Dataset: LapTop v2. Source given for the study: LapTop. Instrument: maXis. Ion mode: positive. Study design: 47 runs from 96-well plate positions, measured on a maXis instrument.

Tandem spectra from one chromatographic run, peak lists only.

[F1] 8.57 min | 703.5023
strong (>30%): 669.4645 669.9645 670.4650 701.4924 703.5068
medium (5-30%): 158.9626 226.9514 261.1092 417.2260 418.2398 430.9171 668.4564 670.9779 699.4890 700.1155 700.8076 700.9276 701.6926

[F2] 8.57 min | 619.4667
strong (>30%): 617.4332
medium (5-30%): 129.9866 209.0759 210.0841 226.9749 277.0959 333.1616 333.2042 335.1695 361.2021 399.3209 596.3809 615.4658 616.4173 616.4487 616.5280 616.9022 617.9365

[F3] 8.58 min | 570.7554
strong (>30%): 122.1016 161.0169 169.1670 226.9494 232.1147 265.0968 268.0090 272.1496 272.1889 275.1652 315.1585 317.1613 319.1853 418.3241 437.2068 517.2871 567.4601 568.4427

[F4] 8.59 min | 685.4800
strong (>30%): 345.2106 401.2265 403.2501 429.2575 429.3024 430.2715 683.4941
medium (5-30%): 249.1095 281.9568 287.1446 343.2310 399.2234 402.2339 403.2006 405.2253 431.2664 582.8804 669.9924

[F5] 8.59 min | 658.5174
strong (>30%): 401.2298
medium (5-30%): 129.9894 173.1527 185.1332 317.1716 361.1841 402.2356 403.2289 429.2947 430.2823 457.3213 495.2600 593.4395 654.4474 654.9425 655.4476 655.9157 656.4576

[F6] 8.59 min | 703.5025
strong (>30%): 669.4639 669.9680 670.4722 701.4937 703.4998
medium (5-30%): 226.9527 261.1434 393.2172 417.2260 418.2332 634.3908 663.4451 670.9712 699.4577 700.1378 700.4755 700.8126 701.2015

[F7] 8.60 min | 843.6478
strong (>30%): 226.9465 362.9265 583.3221 801.0496 820.5377 822.8762 826.5281 839.5984 840.1879 840.5580 840.7241 841.4182 841.5867 841.8819
medium (5-30%): 507.2642 818.1996 819.8683 823.5552

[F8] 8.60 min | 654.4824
strong (>30%): 401.2283 651.5135
medium (5-30%): 115.1137 314.2850 339.2637 402.2327 589.4382 652.0801 652.4089 652.5187
weak (<5%): 173.1562 185.1373 301.2212 337.1061 441.3206 631.4328 643.4182 652.4522

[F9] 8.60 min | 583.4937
strong (>30%): 160.0721 197.0748 217.1668 226.1668 226.9470 271.1469 287.1225 287.2876 317.2001 323.2388 329.1684 329.2117 329.2442 461.5023 580.4841 581.2012 581.3211 581.4109

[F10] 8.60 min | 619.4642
strong (>30%): 617.4481
medium (5-30%): 83.0211 209.0811 265.9647 266.9619 277.1491 310.3560 321.1421 361.2361 412.3646 573.4131 589.4166 590.4084 610.9702 612.0816 614.0708 616.4488 616.7347

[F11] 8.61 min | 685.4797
strong (>30%): 401.2271 402.2328 403.2503 405.2214 429.2626 656.4413 664.5058 682.4307 683.1112 683.4884 683.5326
medium (5-30%): 377.2333 399.2140 437.2940 578.4426 665.7521 668.3971 680.1340

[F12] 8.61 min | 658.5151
strong (>30%): 401.2288 402.2313
medium (5-30%): 173.1533 185.1341 317.1703 319.1508 369.2621 401.2847 439.1987 642.6683 654.4468 654.9420 655.4485 655.4888 655.4990 655.9304 656.4723 656.9120
